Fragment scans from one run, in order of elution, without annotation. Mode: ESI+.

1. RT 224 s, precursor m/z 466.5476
m/z 98.9755, abundance 100
m/z 131.0013, abundance 70
m/z 146.9975, abundance 30
m/z 149.0119, abundance 94
m/z 165.0069, abundance 30
m/z 167.0200, abundance 29
m/z 169.0204, abundance 28
m/z 189.0058, abundance 54
m/z 191.0246, abundance 48
m/z 207.0163, abundance 32
m/z 421.0214, abundance 29

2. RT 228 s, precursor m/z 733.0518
m/z 131.0018, abundance 37
m/z 149.0133, abundance 51
m/z 167.0219, abundance 28
m/z 377.0166, abundance 46
m/z 386.0229, abundance 14
m/z 602.0275, abundance 10
m/z 622.0270, abundance 100
m/z 623.0354, abundance 19
m/z 641.0073, abundance 6
m/z 643.9446, abundance 5
m/z 644.0038, abundance 30

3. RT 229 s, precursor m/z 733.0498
m/z 131.0019, abundance 35
m/z 149.0123, abundance 31
m/z 151.0078, abundance 5
m/z 167.0225, abundance 11
m/z 185.0328, abundance 7
m/z 376.7321, abundance 5
m/z 377.0199, abundance 42
m/z 386.0205, abundance 8
m/z 602.0230, abundance 5
m/z 622.0276, abundance 100
m/z 623.0297, abundance 16
m/z 624.0297, abundance 5
m/z 644.0113, abundance 33

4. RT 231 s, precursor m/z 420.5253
m/z 98.9743, abundance 8
m/z 100.9906, abundance 7
m/z 112.9914, abundance 24
m/z 119.0004, abundance 5
m/z 131.0018, abundance 89
m/z 149.0123, abundance 100
m/z 167.0231, abundance 63
m/z 185.0357, abundance 8
m/z 245.9366, abundance 4
m/z 248.9857, abundance 5
m/z 287.9502, abundance 7
m/z 289.9412, abundance 5
m/z 297.9953, abundance 6
m/z 311.0814, abundance 8
m/z 385.0489, abundance 5
m/z 393.9696, abundance 5
m/z 413.9759, abundance 7
m/z 415.9709, abundance 4

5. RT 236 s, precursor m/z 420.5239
m/z 98.9758, abundance 10
m/z 100.9907, abundance 7
m/z 112.9907, abundance 17
m/z 116.9839, abundance 6
m/z 131.0017, abundance 81
m/z 149.0118, abundance 100
m/z 150.0146, abundance 6
m/z 167.0235, abundance 56
m/z 185.0317, abundance 7
m/z 202.1082, abundance 7
m/z 274.9341, abundance 6
m/z 288.9308, abundance 5
m/z 331.9527, abundance 7
m/z 333.9506, abundance 5
m/z 377.0147, abundance 5
m/z 393.9706, abundance 9
m/z 413.9731, abundance 9
m/z 415.9795, abundance 5

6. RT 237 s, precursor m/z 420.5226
m/z 98.9753, abundance 9
m/z 100.9912, abundance 7
m/z 112.9903, abundance 10
m/z 116.9874, abundance 4
m/z 119.0017, abundance 4
m/z 131.0016, abundance 93
m/z 134.9973, abundance 5
m/z 149.0131, abundance 100
m/z 150.0173, abundance 6
m/z 166.9858, abundance 4
m/z 167.0223, abundance 41
m/z 223.0509, abundance 9
m/z 245.9384, abundance 4
m/z 277.0974, abundance 5
m/z 331.9613, abundance 6
m/z 393.9695, abundance 9
m/z 413.9748, abundance 10
m/z 415.9661, abundance 5

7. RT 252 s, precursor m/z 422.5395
m/z 58.9605, abundance 7
m/z 98.9762, abundance 9
m/z 125.9928, abundance 8
m/z 131.0022, abundance 100
m/z 134.9962, abundance 7
m/z 149.0124, abundance 86
m/z 151.0083, abundance 5
m/z 153.0053, abundance 5
m/z 167.0234, abundance 50
m/z 185.0319, abundance 7
m/z 223.0521, abundance 5
m/z 287.9478, abundance 5
m/z 331.9577, abundance 6
m/z 333.9479, abundance 5
m/z 351.9615, abundance 7
m/z 377.0196, abundance 5
m/z 393.9687, abundance 11
m/z 413.9746, abundance 9

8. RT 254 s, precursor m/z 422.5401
m/z 98.9749, abundance 7
m/z 100.9903, abundance 6
m/z 112.9916, abundance 9
m/z 116.9850, abundance 5
m/z 119.0019, abundance 6
m/z 131.0019, abundance 79
m/z 134.9978, abundance 4
m/z 149.0127, abundance 100
m/z 150.0169, abundance 4
m/z 167.0231, abundance 35
m/z 185.0358, abundance 4
m/z 223.0503, abundance 6
m/z 289.9440, abundance 6
m/z 331.9496, abundance 6
m/z 377.0194, abundance 5
m/z 393.9685, abundance 12
m/z 413.9758, abundance 7
m/z 415.9670, abundance 7

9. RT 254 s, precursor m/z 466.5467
m/z 98.9785, abundance 75
m/z 112.9934, abundance 34
m/z 128.9866, abundance 30
m/z 131.0011, abundance 63
m/z 146.9980, abundance 37
m/z 149.0132, abundance 100
m/z 158.9987, abundance 34
m/z 167.0236, abundance 42
m/z 170.9977, abundance 70
m/z 177.0080, abundance 34
m/z 189.0056, abundance 48
m/z 191.0229, abundance 59
m/z 201.0091, abundance 49
m/z 207.0179, abundance 30
m/z 237.0277, abundance 29

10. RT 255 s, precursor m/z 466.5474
m/z 98.9753, abundance 69
m/z 131.0004, abundance 63
m/z 146.9959, abundance 44
m/z 149.0144, abundance 100
m/z 167.0236, abundance 73
m/z 170.9969, abundance 83
m/z 189.0080, abundance 94
m/z 237.0300, abundance 45

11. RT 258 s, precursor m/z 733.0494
m/z 100.9888, abundance 6
m/z 115.0356, abundance 5
m/z 131.0013, abundance 42
m/z 149.0129, abundance 53
m/z 151.0102, abundance 6
m/z 167.0227, abundance 29
m/z 169.0220, abundance 9
m/z 189.0105, abundance 5
m/z 377.0188, abundance 39
m/z 386.0280, abundance 5
m/z 397.0303, abundance 9
m/z 602.0192, abundance 9
m/z 622.0280, abundance 100
m/z 623.0425, abundance 14
m/z 644.0069, abundance 17

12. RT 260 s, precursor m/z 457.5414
m/z 131.0002, abundance 65
m/z 149.0137, abundance 100
m/z 158.9980, abundance 74
m/z 167.0230, abundance 48
m/z 177.0067, abundance 86
m/z 189.0046, abundance 39
m/z 195.0210, abundance 40
m/z 205.0389, abundance 43
m/z 223.0499, abundance 36
m/z 233.0380, abundance 39

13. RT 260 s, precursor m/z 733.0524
m/z 115.0366, abundance 12
m/z 131.0031, abundance 27
m/z 148.9803, abundance 6
m/z 149.0117, abundance 51
m/z 167.0226, abundance 40
m/z 274.0192, abundance 6
m/z 376.7546, abundance 6
m/z 377.0201, abundance 56
m/z 386.0205, abundance 8
m/z 397.0375, abundance 10
m/z 602.0206, abundance 16
m/z 603.0414, abundance 6
m/z 622.0292, abundance 100
m/z 623.0250, abundance 23
m/z 641.0106, abundance 6
m/z 644.0141, abundance 18

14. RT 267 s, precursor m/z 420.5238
m/z 98.9747, abundance 7
m/z 100.9908, abundance 6
m/z 112.9914, abundance 6
m/z 116.9865, abundance 5
m/z 119.0025, abundance 6
m/z 131.0020, abundance 82
m/z 132.0071, abundance 6
m/z 137.0130, abundance 6
m/z 149.0119, abundance 100
m/z 150.0173, abundance 6
m/z 167.0230, abundance 54
m/z 223.0518, abundance 5
m/z 247.9326, abundance 6
m/z 292.9225, abundance 5
m/z 331.9558, abundance 6
m/z 377.0134, abundance 6
m/z 393.9707, abundance 9
m/z 395.9655, abundance 5

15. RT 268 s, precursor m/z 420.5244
m/z 98.9749, abundance 7
m/z 112.9911, abundance 10
m/z 116.9860, abundance 7
m/z 119.0022, abundance 4
m/z 131.0025, abundance 71
m/z 149.0123, abundance 100
m/z 167.0234, abundance 50
m/z 169.0196, abundance 4
m/z 185.0334, abundance 6
m/z 223.0449, abundance 7
m/z 289.9403, abundance 6
m/z 317.9922, abundance 4
m/z 331.9531, abundance 7
m/z 371.9672, abundance 4
m/z 377.0140, abundance 4
m/z 393.9713, abundance 10
m/z 413.9716, abundance 8
m/z 415.9748, abundance 6

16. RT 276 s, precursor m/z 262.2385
m/z 74.0609, abundance 5
m/z 88.0773, abundance 29
m/z 112.9899, abundance 5
m/z 118.0861, abundance 13
m/z 122.0822, abundance 5
m/z 131.0022, abundance 25
m/z 149.0122, abundance 36
m/z 153.0065, abundance 7
m/z 167.0223, abundance 28
m/z 171.0208, abundance 5
m/z 209.0377, abundance 5
m/z 214.2179, abundance 100
m/z 215.2190, abundance 16
m/z 262.2388, abundance 36

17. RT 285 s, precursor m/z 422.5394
m/z 98.9770, abundance 11
m/z 100.9905, abundance 9
m/z 112.9909, abundance 17
m/z 119.0040, abundance 6
m/z 131.0017, abundance 95
m/z 132.0045, abundance 4
m/z 137.0105, abundance 5
m/z 149.0128, abundance 100
m/z 150.0141, abundance 5
m/z 167.0228, abundance 46
m/z 223.0499, abundance 6
m/z 274.9239, abundance 5
m/z 291.9389, abundance 5
m/z 297.9934, abundance 4
m/z 307.9980, abundance 6
m/z 393.9720, abundance 11
m/z 413.9726, abundance 7
m/z 415.9819, abundance 5

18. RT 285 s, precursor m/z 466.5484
m/z 98.9757, abundance 71
m/z 128.9858, abundance 40
m/z 131.0026, abundance 62
m/z 143.0018, abundance 52
m/z 149.0113, abundance 55
m/z 161.0120, abundance 28
m/z 167.0225, abundance 37
m/z 189.0078, abundance 100
m/z 191.0211, abundance 48
m/z 201.0071, abundance 35
m/z 255.0402, abundance 34

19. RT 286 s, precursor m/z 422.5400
m/z 98.9758, abundance 18
m/z 100.9904, abundance 6
m/z 112.9919, abundance 8
m/z 119.0025, abundance 7
m/z 131.0026, abundance 67
m/z 149.0124, abundance 100
m/z 150.0151, abundance 6
m/z 167.0236, abundance 36
m/z 169.0187, abundance 4
m/z 274.9354, abundance 4
m/z 275.1203, abundance 4
m/z 289.9443, abundance 4
m/z 318.9991, abundance 4
m/z 331.9487, abundance 7
m/z 352.9469, abundance 5
m/z 377.0181, abundance 5
m/z 393.9721, abundance 9
m/z 413.9766, abundance 7

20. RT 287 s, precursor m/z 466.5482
m/z 98.9745, abundance 76
m/z 110.9762, abundance 42
m/z 128.9848, abundance 60
m/z 131.0015, abundance 50
m/z 149.0145, abundance 51
m/z 170.9939, abundance 50
m/z 181.0813, abundance 39
m/z 189.0060, abundance 100
m/z 209.0334, abundance 41

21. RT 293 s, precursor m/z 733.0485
m/z 131.0031, abundance 27
m/z 149.0140, abundance 31
m/z 151.0069, abundance 19
m/z 167.0214, abundance 34
m/z 169.0213, abundance 16
m/z 377.0170, abundance 40
m/z 602.0282, abundance 10
m/z 622.0305, abundance 100
m/z 623.0361, abundance 17
m/z 644.0134, abundance 32

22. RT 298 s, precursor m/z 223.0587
m/z 98.9766, abundance 24
m/z 100.9907, abundance 24
m/z 112.9895, abundance 21
m/z 131.0016, abundance 92
m/z 134.9957, abundance 20
m/z 149.0120, abundance 82
m/z 167.0229, abundance 73
m/z 169.0356, abundance 26
m/z 175.0239, abundance 20
m/z 191.0018, abundance 38
m/z 207.0346, abundance 58
m/z 209.0134, abundance 100

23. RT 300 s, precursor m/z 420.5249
m/z 98.9736, abundance 5
m/z 112.9936, abundance 14
m/z 116.9887, abundance 5
m/z 119.0019, abundance 6
m/z 120.9757, abundance 5
m/z 130.9696, abundance 5
m/z 131.0010, abundance 69
m/z 134.9948, abundance 6
m/z 149.0124, abundance 100
m/z 167.0233, abundance 44
m/z 223.0497, abundance 5
m/z 245.9339, abundance 5
m/z 276.9831, abundance 5
m/z 328.9967, abundance 5
m/z 331.9539, abundance 6
m/z 351.9597, abundance 5
m/z 393.9727, abundance 8
m/z 395.9681, abundance 5

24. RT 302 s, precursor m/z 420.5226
m/z 98.9769, abundance 5
m/z 100.9709, abundance 4
m/z 112.9920, abundance 9
m/z 116.9885, abundance 7
m/z 118.9999, abundance 8
m/z 131.0019, abundance 72
m/z 149.0125, abundance 100
m/z 167.0238, abundance 54
m/z 172.0289, abundance 4
m/z 185.0349, abundance 6
m/z 223.0492, abundance 10
m/z 287.9464, abundance 5
m/z 290.9233, abundance 4
m/z 331.9572, abundance 7
m/z 377.0195, abundance 6
m/z 393.9692, abundance 9
m/z 413.9826, abundance 7
m/z 415.9702, abundance 7

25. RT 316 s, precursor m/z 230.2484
m/z 98.9753, abundance 9
m/z 131.0020, abundance 5
m/z 135.0250, abundance 4
m/z 147.0004, abundance 3
m/z 155.0295, abundance 3
m/z 177.0095, abundance 3
m/z 189.0094, abundance 3
m/z 212.2393, abundance 25
m/z 230.2497, abundance 100

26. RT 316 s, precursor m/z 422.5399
m/z 98.9754, abundance 11
m/z 112.9922, abundance 11
m/z 116.9868, abundance 7
m/z 125.9914, abundance 4
m/z 131.0019, abundance 70
m/z 132.0040, abundance 5
m/z 137.0132, abundance 5
m/z 149.0126, abundance 100
m/z 167.0235, abundance 44
m/z 168.0263, abundance 4
m/z 223.0532, abundance 7
m/z 287.9493, abundance 4
m/z 327.9975, abundance 4
m/z 331.9574, abundance 4
m/z 351.9587, abundance 7
m/z 377.0221, abundance 7
m/z 413.9699, abundance 5
m/z 415.9722, abundance 6

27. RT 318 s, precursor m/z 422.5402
m/z 58.9645, abundance 5
m/z 98.9748, abundance 13
m/z 112.9915, abundance 16
m/z 118.9981, abundance 5
m/z 131.0013, abundance 85
m/z 134.9963, abundance 5
m/z 149.0122, abundance 100
m/z 167.0228, abundance 47
m/z 169.0188, abundance 6
m/z 185.0366, abundance 6
m/z 223.0500, abundance 6
m/z 233.0342, abundance 5
m/z 290.9316, abundance 6
m/z 371.9797, abundance 5
m/z 377.0154, abundance 6
m/z 393.9658, abundance 8
m/z 413.9845, abundance 6
m/z 415.9722, abundance 7

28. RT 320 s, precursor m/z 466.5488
m/z 98.9752, abundance 51
m/z 146.9971, abundance 38
m/z 149.0130, abundance 100
m/z 167.0252, abundance 77
m/z 170.9930, abundance 49
m/z 177.0074, abundance 57
m/z 189.0064, abundance 84
m/z 191.0238, abundance 55
m/z 209.0324, abundance 46
m/z 219.0221, abundance 37
m/z 415.1436, abundance 39

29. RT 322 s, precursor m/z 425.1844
m/z 112.9907, abundance 8
m/z 116.9864, abundance 8
m/z 119.0007, abundance 6
m/z 131.0017, abundance 91
m/z 134.9966, abundance 8
m/z 149.0124, abundance 100
m/z 167.0231, abundance 86
m/z 245.9371, abundance 6
m/z 289.9432, abundance 6
m/z 307.1592, abundance 9
m/z 309.1371, abundance 8
m/z 313.0981, abundance 18
m/z 325.1715, abundance 8
m/z 331.1106, abundance 7
m/z 351.9583, abundance 6
m/z 369.1576, abundance 10
m/z 393.9687, abundance 9
m/z 415.9769, abundance 8

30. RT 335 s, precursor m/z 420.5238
m/z 98.9762, abundance 11
m/z 100.9911, abundance 7
m/z 112.9904, abundance 12
m/z 116.9860, abundance 7
m/z 131.0014, abundance 93
m/z 149.0127, abundance 100
m/z 167.0228, abundance 59
m/z 169.0200, abundance 7
m/z 223.0476, abundance 10
m/z 289.9431, abundance 9
m/z 297.9928, abundance 6
m/z 311.9464, abundance 7
m/z 329.9626, abundance 10
m/z 331.9547, abundance 7
m/z 334.9413, abundance 5
m/z 393.9702, abundance 7
m/z 413.9835, abundance 6
m/z 415.9790, abundance 6

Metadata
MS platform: maXis
Method: maXis Impact HD, C18, positive
Run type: blank
Keywords: apple cider
